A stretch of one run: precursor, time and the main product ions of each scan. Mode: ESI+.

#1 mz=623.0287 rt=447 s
269.936 0.034, 289.942 0.034, 331.957 0.078, 333.953 0.035, 351.957 0.042, 393.970 0.099, 395.969 0.043, 413.974 0.082, 415.972 0.065, 455.985 0.130, 457.981 0.035, 475.995 0.146, 477.990 0.236, 540.007 0.755, 541.010 0.098, 558.018 0.204, 559.032 0.035, 623.031 1.000

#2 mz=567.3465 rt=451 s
133.085 0.028, 147.102 0.028, 198.978 0.028, 237.105 0.031, 319.196 0.067, 337.206 0.071, 478.328 0.080, 479.338 0.031, 567.349 1.000

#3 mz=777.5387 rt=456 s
86.097 0.058, 146.981 0.137, 184.072 0.747, 502.327 0.110, 566.897 0.042, 575.499 0.049, 576.507 0.060, 597.485 0.238, 598.477 0.060, 599.496 0.053, 621.375 0.044, 721.476 1.000, 722.486 0.317, 723.479 0.093, 774.567 0.063, 775.566 0.074, 777.537 0.180

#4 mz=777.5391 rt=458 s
86.097 0.044, 146.981 0.069, 184.074 0.401, 187.112 0.039, 478.332 0.052, 502.336 0.038, 597.483 0.263, 598.497 0.077, 649.417 0.043, 649.915 0.047, 721.479 1.000, 722.489 0.256, 723.495 0.059, 758.577 0.040, 774.568 0.063, 775.006 0.043, 775.521 0.059, 777.546 0.152

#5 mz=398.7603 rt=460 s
71.075 0.030, 86.098 0.116, 125.000 0.076, 162.946 0.034, 163.018 0.122, 181.028 0.038, 184.075 0.069, 295.194 0.089, 313.205 0.069, 319.195 1.000, 320.199 0.233, 321.204 0.028, 323.188 0.040, 331.218 0.050, 337.205 0.896, 338.210 0.249, 339.212 0.028, 355.216 0.054

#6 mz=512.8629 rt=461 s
121.102 0.043, 295.200 0.080, 319.194 0.494, 320.198 0.058, 337.206 0.527, 338.209 0.131, 341.195 0.033, 355.218 0.045, 398.763 0.137, 399.263 0.032, 419.249 0.051, 478.330 1.000, 479.336 0.205, 480.236 0.035, 480.342 0.076, 488.816 0.034, 502.330 0.051, 502.357 0.059

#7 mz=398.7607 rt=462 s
86.097 0.132, 124.999 0.053, 163.016 0.096, 181.028 0.026, 184.073 0.039, 271.144 0.031, 295.196 0.094, 313.204 0.035, 319.194 0.831, 320.197 0.159, 321.200 0.038, 323.192 0.029, 331.216 0.072, 337.206 1.000, 338.208 0.175, 339.215 0.031, 341.195 0.032, 355.217 0.103

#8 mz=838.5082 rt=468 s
146.983 0.066, 184.071 0.196, 478.330 0.102, 479.346 0.069, 502.327 0.146, 511.261 0.067, 575.500 0.105, 576.506 0.094, 597.489 0.103, 598.487 0.062, 721.482 0.208, 777.593 0.070, 780.550 1.000, 781.552 0.456, 782.559 0.129, 835.666 0.068, 836.673 0.099, 838.514 0.122

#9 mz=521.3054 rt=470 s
86.096 0.053, 89.063 0.028, 167.106 0.043, 184.072 0.114, 298.129 0.029, 319.194 0.126, 478.321 0.096, 490.452 0.034, 518.806 0.029, 519.264 0.085, 521.306 1.000

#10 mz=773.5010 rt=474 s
146.982 0.063, 184.074 1.000, 257.173 0.094, 385.278 0.080, 478.331 0.200, 499.330 0.087, 502.336 0.189, 575.498 0.066, 597.490 0.080, 717.448 0.081, 721.488 0.093, 722.490 0.100, 727.476 0.133, 755.503 0.087, 758.566 0.117, 759.574 0.081, 770.508 0.097, 771.494 0.062

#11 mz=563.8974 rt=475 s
177.109 0.057, 271.145 0.060, 295.199 0.053, 319.196 0.691, 319.254 0.050, 320.199 0.136, 337.205 0.506, 338.212 0.127, 367.192 0.052, 398.762 0.218, 399.257 0.068, 399.765 0.052, 423.776 0.050, 478.327 1.000, 479.329 0.297, 480.318 0.047, 502.332 0.046, 561.416 0.060

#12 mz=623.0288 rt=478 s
269.938 0.045, 289.942 0.056, 331.956 0.076, 333.950 0.047, 351.960 0.045, 353.957 0.040, 393.970 0.111, 413.975 0.077, 415.969 0.082, 455.986 0.129, 457.982 0.045, 475.996 0.135, 477.988 0.264, 540.005 0.758, 541.003 0.125, 558.015 0.235, 559.023 0.047, 623.031 1.000

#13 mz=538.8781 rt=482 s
144.080 0.040, 235.133 0.029, 319.195 0.615, 320.195 0.078, 321.211 0.031, 337.205 0.516, 338.211 0.121, 341.194 0.045, 355.218 0.068, 398.761 0.148, 399.260 0.117, 419.255 0.049, 478.274 0.038, 478.328 1.000, 479.333 0.308, 502.327 0.115, 503.329 0.032, 536.607 0.033

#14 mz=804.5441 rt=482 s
146.981 0.137, 184.074 1.000, 185.074 0.047, 478.323 0.023, 597.490 0.027, 602.516 0.026, 619.464 0.039, 621.485 0.047, 623.497 0.103, 624.499 0.073, 721.473 0.026, 743.455 0.028, 745.477 0.032, 746.481 0.031, 747.490 0.096, 748.483 0.041, 802.532 0.024, 804.550 0.097

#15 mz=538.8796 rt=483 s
283.273 0.035, 295.193 0.041, 319.195 0.545, 320.199 0.083, 337.205 0.433, 338.211 0.164, 339.214 0.045, 355.210 0.029, 398.763 0.242, 399.263 0.073, 399.758 0.035, 408.267 0.029, 478.327 1.000, 479.332 0.273, 480.335 0.032, 502.335 0.071, 536.333 0.251, 537.316 0.046

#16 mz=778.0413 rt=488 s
86.097 0.084, 146.985 0.086, 184.074 0.833, 385.275 0.170, 386.277 0.057, 390.276 0.092, 502.329 0.046, 575.499 0.043, 597.486 0.188, 598.483 0.117, 721.477 1.000, 722.486 0.340, 723.479 0.051, 725.567 0.039, 774.551 0.104, 775.543 0.100, 776.520 0.052, 778.053 0.062

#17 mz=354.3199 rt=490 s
83.053 0.056, 98.985 0.131, 117.075 0.050, 125.000 0.260, 184.074 1.000, 185.075 0.074, 264.270 0.797, 265.272 0.108

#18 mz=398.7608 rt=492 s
81.072 0.042, 86.096 0.213, 95.083 0.050, 125.000 0.054, 163.015 0.110, 181.027 0.049, 184.074 0.225, 295.195 0.086, 313.204 0.040, 319.195 1.000, 320.197 0.230, 331.215 0.046, 337.205 0.823, 338.211 0.192, 339.216 0.046, 355.222 0.052, 356.218 0.037, 379.252 0.051

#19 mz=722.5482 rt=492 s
86.099 0.054, 89.061 0.036, 133.089 0.037, 177.115 0.030, 184.075 0.176, 337.276 0.033, 542.491 0.194, 543.508 0.050, 544.489 0.025, 584.508 0.040, 666.483 1.000, 667.488 0.287, 693.511 0.045, 694.009 0.039, 720.479 0.120, 722.538 0.066

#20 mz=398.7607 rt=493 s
86.097 0.209, 87.096 0.045, 109.102 0.035, 125.001 0.092, 163.016 0.148, 166.062 0.039, 184.074 0.192, 271.146 0.032, 293.147 0.041, 295.199 0.049, 313.203 0.075, 319.194 0.871, 320.199 0.186, 331.215 0.051, 337.205 1.000, 338.210 0.141, 339.214 0.043, 355.210 0.033

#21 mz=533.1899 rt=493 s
121.067 0.030, 123.040 0.029, 147.076 0.038, 161.096 0.529, 162.096 0.038, 175.113 0.185, 176.115 0.055, 189.128 0.029, 231.176 1.000, 232.179 0.238, 339.251 0.042, 362.256 0.060, 382.183 0.550, 383.185 0.079, 384.187 0.057, 413.782 0.031, 478.333 0.039, 531.332 0.031

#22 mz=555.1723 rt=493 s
335.956 0.045, 361.233 0.085, 404.164 1.000, 405.172 0.410, 551.636 0.045, 555.173 0.675

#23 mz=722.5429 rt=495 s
86.096 0.041, 89.062 0.027, 133.086 0.059, 145.124 0.052, 146.981 0.031, 177.112 0.033, 184.075 0.061, 191.130 0.045, 307.208 0.023, 542.494 0.157, 543.500 0.022, 583.518 0.026, 666.485 1.000, 667.484 0.310, 668.494 0.052, 719.496 0.026, 722.542 0.078

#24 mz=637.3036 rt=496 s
101.099 0.052, 184.075 0.131, 227.049 0.077, 239.046 0.060, 337.025 0.231, 338.028 0.111, 355.034 0.047, 393.087 0.511, 394.087 0.072, 449.152 0.049, 480.337 0.049, 525.184 0.426, 526.183 0.297, 581.141 0.045, 581.241 1.000, 582.243 0.601, 583.243 0.140, 637.300 0.303

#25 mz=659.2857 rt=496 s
147.104 0.053, 184.072 0.101, 659.293 1.000

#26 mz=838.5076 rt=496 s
184.076 0.269, 575.502 0.599, 576.506 0.265, 597.485 0.213, 667.487 0.074, 721.475 0.330, 722.477 0.100, 725.556 0.318, 726.554 0.104, 776.601 0.106, 777.600 0.084, 780.553 1.000, 781.558 0.401, 782.562 0.091, 835.587 0.097, 835.658 0.125, 836.663 0.068, 838.500 0.107

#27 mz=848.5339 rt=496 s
184.076 0.084, 502.332 0.091, 543.492 0.052, 575.497 0.054, 597.483 0.089, 598.496 0.091, 666.485 0.133, 721.477 0.191, 722.483 0.142, 723.475 0.055, 725.558 0.208, 726.563 0.138, 727.554 0.057, 780.550 1.000, 781.558 0.308, 782.562 0.117, 788.518 0.096, 789.520 0.049

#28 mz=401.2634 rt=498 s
86.097 0.085, 125.002 0.078, 162.944 0.069, 163.018 0.126, 184.075 0.440, 222.021 0.054, 295.193 0.108, 311.296 0.063, 313.202 0.086, 319.194 1.000, 320.203 0.209, 331.214 0.143, 337.205 0.998, 338.208 0.256, 356.226 0.050, 362.757 0.049, 370.247 0.056, 399.212 0.092

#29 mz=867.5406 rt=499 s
86.097 0.080, 133.088 0.061, 185.074 0.052, 543.479 0.067, 623.510 0.062, 666.479 0.100, 667.492 0.103, 725.552 0.165, 726.557 0.078, 727.560 0.111, 775.909 0.065, 780.565 0.126, 781.542 0.169, 782.552 0.059, 806.555 0.161, 807.568 0.099, 809.642 0.091, 867.538 1.000

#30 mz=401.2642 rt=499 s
86.098 0.251, 125.003 0.131, 135.116 0.057, 163.014 0.083, 180.960 0.070, 184.074 0.566, 185.079 0.169, 313.211 0.091, 319.194 1.000, 320.198 0.381, 331.213 0.055, 337.205 0.951, 338.209 0.143, 341.205 0.060, 362.253 0.068, 371.266 0.059, 372.243 0.070, 399.209 0.076

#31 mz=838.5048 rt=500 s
146.983 0.140, 184.073 0.542, 575.506 0.578, 576.508 0.238, 597.491 0.118, 666.480 0.132, 721.476 0.364, 722.474 0.154, 725.555 0.313, 726.554 0.182, 777.590 0.167, 780.552 1.000, 781.558 0.520, 834.604 0.098, 835.612 0.091, 835.657 0.109, 836.661 0.080, 838.504 0.263

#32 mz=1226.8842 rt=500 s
666.494 0.052, 721.483 0.044, 725.554 0.138, 726.558 0.063, 727.577 0.038, 758.561 0.110, 759.573 0.070, 780.550 1.000, 781.554 0.541, 782.560 0.092, 806.573 0.047, 838.503 0.037, 848.540 0.039

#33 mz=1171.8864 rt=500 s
184.071 0.045, 666.477 0.036, 703.574 0.052, 725.559 1.000, 726.561 0.340, 727.571 0.134, 780.551 0.279, 781.554 0.035, 782.568 0.036, 806.557 0.032, 830.558 0.049

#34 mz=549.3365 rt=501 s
295.195 0.034, 313.206 0.028, 319.151 0.019, 331.214 0.024, 341.183 0.041, 487.461 0.025, 507.293 0.019, 513.300 0.022, 513.367 0.022, 549.340 1.000

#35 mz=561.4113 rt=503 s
282.174 0.038, 337.234 0.039, 529.321 0.036, 559.135 0.058, 559.413 0.134, 561.410 1.000

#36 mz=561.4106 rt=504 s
83.966 0.107, 319.193 0.102, 335.158 0.049, 337.201 0.055, 371.256 0.067, 478.333 0.073, 559.130 0.188, 559.413 0.096, 561.412 1.000

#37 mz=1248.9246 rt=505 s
86.101 0.050, 104.109 0.054, 184.076 0.050, 725.564 0.362, 726.564 0.109, 758.567 0.049, 780.551 1.000, 781.555 0.449, 782.560 0.131, 784.588 0.076, 806.562 0.130, 807.559 0.053

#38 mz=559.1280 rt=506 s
224.060 0.019, 226.043 0.020, 281.174 0.031, 337.201 0.021, 339.250 0.019, 340.244 0.020, 357.067 0.032, 503.414 0.021, 530.269 0.021, 559.131 1.000

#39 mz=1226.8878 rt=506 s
721.470 0.038, 725.551 0.130, 725.609 0.030, 726.565 0.041, 727.571 0.036, 754.597 0.040, 758.572 0.103, 780.548 1.000, 781.469 0.032, 781.551 0.398, 782.556 0.102, 783.568 0.035, 802.538 0.039, 806.568 0.073, 809.651 0.036, 838.505 0.035

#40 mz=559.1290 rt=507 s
184.079 0.021, 224.066 0.026, 225.059 0.039, 227.043 0.030, 301.055 0.039, 357.070 0.039, 369.186 0.021, 559.131 1.000

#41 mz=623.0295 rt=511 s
186.963 0.037, 269.936 0.046, 331.954 0.053, 351.958 0.037, 393.970 0.139, 413.980 0.057, 415.975 0.080, 455.988 0.116, 457.980 0.047, 475.993 0.112, 477.990 0.216, 478.987 0.039, 540.004 0.709, 541.007 0.066, 558.013 0.245, 623.029 1.000

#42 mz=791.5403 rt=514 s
133.084 0.021, 184.074 1.000, 185.077 0.087, 651.532 0.030, 725.558 0.105, 726.563 0.025, 729.477 0.034, 780.550 0.097, 781.554 0.043, 782.563 0.043, 787.582 0.058, 787.665 0.180, 788.495 0.023, 788.553 0.152, 788.669 0.163, 789.559 0.081, 789.671 0.061

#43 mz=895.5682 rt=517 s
115.112 0.071, 184.077 0.104, 325.005 0.077, 477.269 0.061, 478.327 0.055, 575.492 0.064, 694.442 0.070, 725.557 0.165, 726.562 0.093, 780.549 0.446, 781.558 0.147, 802.533 0.101, 806.553 0.055, 828.559 0.080, 835.660 0.070, 836.668 0.065, 895.570 1.000

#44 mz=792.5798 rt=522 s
184.073 1.000, 185.075 0.182, 186.080 0.048, 725.553 0.225, 726.559 0.044, 727.573 0.040, 730.493 0.041, 778.513 0.039, 780.542 0.119, 781.545 0.070, 782.556 0.040, 784.591 0.045, 788.546 0.154, 788.672 0.184, 789.555 0.135, 789.670 0.125, 790.557 0.079, 792.582 0.446

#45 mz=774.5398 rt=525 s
86.096 0.039, 124.999 0.027, 133.086 0.041, 145.102 0.024, 146.982 0.068, 184.073 1.000, 385.273 0.233, 386.276 0.052, 387.286 0.029, 390.281 0.075, 465.235 0.031, 575.505 0.041, 595.474 0.048, 597.487 0.104, 633.524 0.026, 719.461 0.042, 721.476 0.112, 774.543 0.026

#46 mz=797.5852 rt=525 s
86.099 0.056, 89.062 0.032, 109.102 0.022, 146.980 0.022, 184.074 1.000, 185.077 0.060, 503.319 0.022, 597.484 0.063, 619.465 0.137, 620.483 0.024, 666.478 0.032, 743.453 0.143, 744.469 0.035, 747.478 0.032, 753.477 0.026, 793.580 0.033, 795.514 0.031, 797.578 0.053

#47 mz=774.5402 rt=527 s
89.060 0.057, 95.087 0.043, 133.086 0.036, 146.981 0.113, 164.007 0.040, 184.074 1.000, 361.278 0.041, 385.272 0.349, 386.276 0.075, 387.286 0.052, 390.272 0.042, 391.278 0.032, 575.513 0.036, 595.460 0.047, 597.488 0.116, 719.457 0.036, 721.478 0.132, 770.518 0.033

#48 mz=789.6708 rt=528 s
184.074 1.000, 185.077 0.119, 186.078 0.026, 785.585 0.257, 786.589 0.278, 787.591 0.063, 787.667 0.181, 789.678 0.024

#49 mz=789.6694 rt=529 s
184.073 1.000, 185.077 0.114, 186.079 0.021, 785.585 0.275, 786.589 0.277, 787.590 0.087, 787.667 0.160, 789.671 0.028

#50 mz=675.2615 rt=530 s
87.042 0.041, 89.060 0.081, 103.073 0.057, 111.006 0.032, 184.077 0.115, 205.148 0.036, 213.107 0.039, 229.816 0.031, 287.141 0.035, 407.143 0.381, 408.141 0.172, 409.130 0.071, 587.360 0.047, 639.425 0.033, 639.463 0.034, 655.307 0.034, 660.702 0.033, 675.263 1.000

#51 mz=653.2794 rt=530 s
99.026 0.128, 255.026 0.052, 311.085 0.044, 329.098 0.251, 330.100 0.044, 352.997 0.072, 385.157 0.072, 409.066 0.197, 410.065 0.104, 450.296 0.043, 485.082 0.047, 541.153 0.474, 542.160 0.250, 597.220 1.000, 598.225 0.340, 599.220 0.100, 651.344 0.049, 653.280 0.834

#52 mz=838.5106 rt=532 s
86.098 0.146, 145.121 0.080, 147.104 0.094, 184.073 1.000, 185.078 0.126, 575.505 0.146, 576.503 0.083, 597.475 0.083, 721.471 0.164, 722.482 0.145, 776.590 0.097, 779.533 0.083, 780.553 0.420, 781.556 0.268, 782.546 0.108, 835.611 0.154, 835.673 0.219, 838.515 0.131

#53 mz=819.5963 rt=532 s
89.059 0.076, 101.096 0.065, 145.124 0.079, 147.102 0.105, 159.138 0.076, 184.072 1.000, 185.077 0.138, 186.079 0.104, 191.131 0.064, 259.165 0.069, 751.571 0.233, 752.566 0.101, 754.584 0.107, 815.585 0.213, 815.679 0.170, 816.565 0.109, 816.682 0.112, 819.599 0.298

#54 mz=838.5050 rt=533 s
184.073 1.000, 492.468 0.132, 575.497 0.122, 576.502 0.111, 597.477 0.162, 598.496 0.079, 652.597 0.099, 721.493 0.095, 768.490 0.116, 776.580 0.295, 777.598 0.133, 778.529 0.109, 780.548 0.496, 781.548 0.417, 834.598 0.132, 835.597 0.084, 835.660 0.179, 838.509 0.143

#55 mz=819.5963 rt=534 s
87.065 0.060, 89.059 0.124, 115.077 0.071, 133.086 0.109, 147.101 0.068, 177.113 0.106, 184.072 1.000, 185.077 0.059, 205.141 0.060, 446.284 0.054, 637.408 0.056, 751.571 0.131, 753.584 0.106, 754.587 0.060, 815.570 0.114, 815.691 0.125, 816.579 0.068, 816.701 0.096

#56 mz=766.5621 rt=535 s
184.073 1.000, 185.075 0.056, 341.302 0.030, 625.517 0.119, 626.521 0.086, 763.457 0.138, 764.469 0.067, 766.567 0.048

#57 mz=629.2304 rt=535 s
331.102 1.000, 332.107 0.183, 343.101 0.347, 344.111 0.123, 493.487 0.029, 626.324 0.037, 629.231 0.112

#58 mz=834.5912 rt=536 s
184.074 1.000, 185.077 0.135, 236.239 0.099, 237.239 0.073, 264.270 0.187, 474.466 0.089, 492.477 0.552, 493.481 0.220, 575.504 0.062, 647.494 0.057, 776.599 0.115, 780.549 0.139, 781.559 0.059, 816.586 0.102, 817.579 0.108, 830.566 0.091, 832.583 0.143, 834.590 0.167

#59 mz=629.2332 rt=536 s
89.058 0.063, 101.060 0.060, 133.085 0.060, 216.922 0.077, 264.265 0.059, 291.119 0.063, 309.119 0.052, 331.101 1.000, 332.111 0.098, 343.103 0.347, 344.100 0.107, 629.233 0.052

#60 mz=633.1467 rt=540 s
89.060 0.009, 123.043 0.013, 191.125 0.010, 223.065 0.013, 225.061 0.017, 281.050 0.010, 283.044 0.018, 286.008 0.014, 299.078 0.010, 300.078 0.013, 355.067 0.026, 356.071 0.013, 357.067 0.054, 358.080 0.015, 373.100 0.019, 374.096 0.009, 431.090 0.010, 633.147 1.000

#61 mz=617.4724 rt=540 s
138.057 0.076, 264.269 0.110, 265.272 0.061, 289.940 0.044, 331.952 0.056, 339.251 0.099, 351.958 0.075, 393.968 0.095, 413.976 0.077, 415.969 0.037, 455.978 0.085, 475.990 0.125, 477.993 0.114, 520.513 0.058, 540.005 0.662, 558.015 0.109, 615.462 0.071, 617.472 1.000

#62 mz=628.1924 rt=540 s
149.045 0.124, 223.064 0.658, 225.061 0.113, 267.001 0.125, 281.051 0.239, 285.012 0.162, 299.062 0.314, 341.018 0.139, 342.014 0.075, 355.069 1.000, 356.066 0.396, 357.070 0.245, 358.081 0.095, 359.031 0.210, 371.101 0.212, 372.099 0.110, 373.097 0.114, 429.084 0.110

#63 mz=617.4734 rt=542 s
264.273 0.046, 289.938 0.053, 331.957 0.045, 337.236 0.115, 339.250 0.290, 340.254 0.066, 351.957 0.045, 393.967 0.140, 413.970 0.072, 415.972 0.064, 455.984 0.127, 475.988 0.125, 477.981 0.168, 540.004 0.738, 558.009 0.157, 615.457 0.090, 615.582 0.042, 617.473 1.000

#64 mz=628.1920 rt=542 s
73.046 0.099, 223.059 0.315, 224.062 0.166, 225.041 0.090, 266.999 0.130, 281.050 0.273, 285.009 0.258, 299.060 0.200, 341.009 0.101, 342.016 0.079, 355.068 1.000, 356.070 0.300, 357.068 0.385, 359.029 0.153, 371.102 0.161, 372.101 0.126, 625.031 0.128, 626.355 0.089

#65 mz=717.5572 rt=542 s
73.031 0.024, 89.061 0.033, 101.097 0.021, 133.084 0.023, 145.123 0.021, 147.100 0.050, 175.131 0.020, 177.113 0.023, 184.073 1.000, 185.076 0.065, 186.075 0.020, 191.128 0.031, 575.500 0.282, 576.507 0.129, 577.517 0.036, 717.560 0.161

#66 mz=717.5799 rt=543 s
89.061 0.067, 95.086 0.030, 103.077 0.031, 104.080 0.027, 133.093 0.028, 147.101 0.071, 177.113 0.035, 184.073 1.000, 185.078 0.058, 191.128 0.036, 215.128 0.028, 238.146 0.031, 518.317 0.027, 575.501 0.318, 576.503 0.082, 661.444 0.043, 715.430 0.032, 717.583 0.188

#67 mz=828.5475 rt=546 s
103.076 0.073, 115.111 0.074, 145.125 0.068, 146.983 0.137, 177.115 0.062, 184.073 1.000, 185.077 0.082, 305.980 0.110, 623.498 0.103, 645.482 0.459, 646.487 0.227, 647.498 0.194, 649.497 0.075, 769.474 0.500, 770.486 0.179, 771.484 0.144, 773.499 0.102, 828.549 0.638

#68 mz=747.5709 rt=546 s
123.117 0.044, 133.099 0.043, 157.100 0.043, 184.073 0.513, 203.178 0.076, 269.226 0.059, 279.267 0.067, 292.300 0.039, 361.273 1.000, 362.276 0.169, 387.290 0.148, 390.275 0.220, 603.530 0.084, 604.530 0.036, 605.491 0.035, 609.521 0.150, 610.528 0.055, 703.476 0.048

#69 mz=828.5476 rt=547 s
86.097 0.130, 107.089 0.031, 133.086 0.086, 146.983 0.217, 147.103 0.038, 184.072 0.395, 185.079 0.039, 305.981 0.047, 623.500 0.062, 624.505 0.041, 645.483 0.489, 646.485 0.313, 647.491 0.097, 769.474 0.793, 770.481 0.395, 771.479 0.126, 773.500 0.055, 828.547 1.000

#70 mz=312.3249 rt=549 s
68.058 0.054, 84.088 0.068, 88.077 0.074, 95.086 0.089, 97.098 0.077, 102.090 0.174, 109.100 0.095, 144.141 0.055, 186.185 0.070, 228.229 0.084, 312.323 1.000

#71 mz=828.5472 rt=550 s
86.097 0.106, 89.060 0.025, 146.982 0.249, 184.072 0.156, 513.223 0.024, 572.296 0.018, 623.501 0.123, 624.503 0.057, 625.515 0.019, 645.482 0.713, 646.483 0.365, 647.492 0.101, 648.488 0.020, 769.474 0.685, 770.478 0.363, 771.481 0.111, 772.486 0.018, 828.546 1.000

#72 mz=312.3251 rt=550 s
72.044 0.066, 74.061 0.044, 81.069 0.046, 85.102 0.049, 88.075 0.148, 100.078 0.075, 102.091 0.135, 116.109 0.049, 130.127 0.048, 137.136 0.050, 186.183 0.045, 200.198 0.057, 312.325 1.000

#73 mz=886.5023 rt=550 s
86.098 0.079, 89.060 0.168, 133.085 0.065, 184.070 0.123, 478.328 0.098, 554.252 0.061, 645.477 0.090, 697.533 0.068, 769.475 0.269, 770.479 0.157, 806.578 0.101, 828.543 1.000, 829.552 0.540, 830.562 0.192, 883.533 0.144, 884.487 0.065, 884.532 0.096, 886.502 0.483

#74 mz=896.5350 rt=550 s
86.097 0.075, 87.046 0.114, 101.058 0.063, 146.979 0.060, 184.072 0.096, 275.968 0.065, 478.320 0.070, 550.317 0.083, 638.464 0.066, 645.489 0.169, 697.520 0.208, 769.478 0.254, 770.466 0.218, 771.479 0.099, 828.543 1.000, 829.555 0.571, 830.552 0.115, 831.569 0.089

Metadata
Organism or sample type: Homo sapiens
MS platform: maXis
Clinical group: inflammatory bowel disease
Material: blood serum
Dataset: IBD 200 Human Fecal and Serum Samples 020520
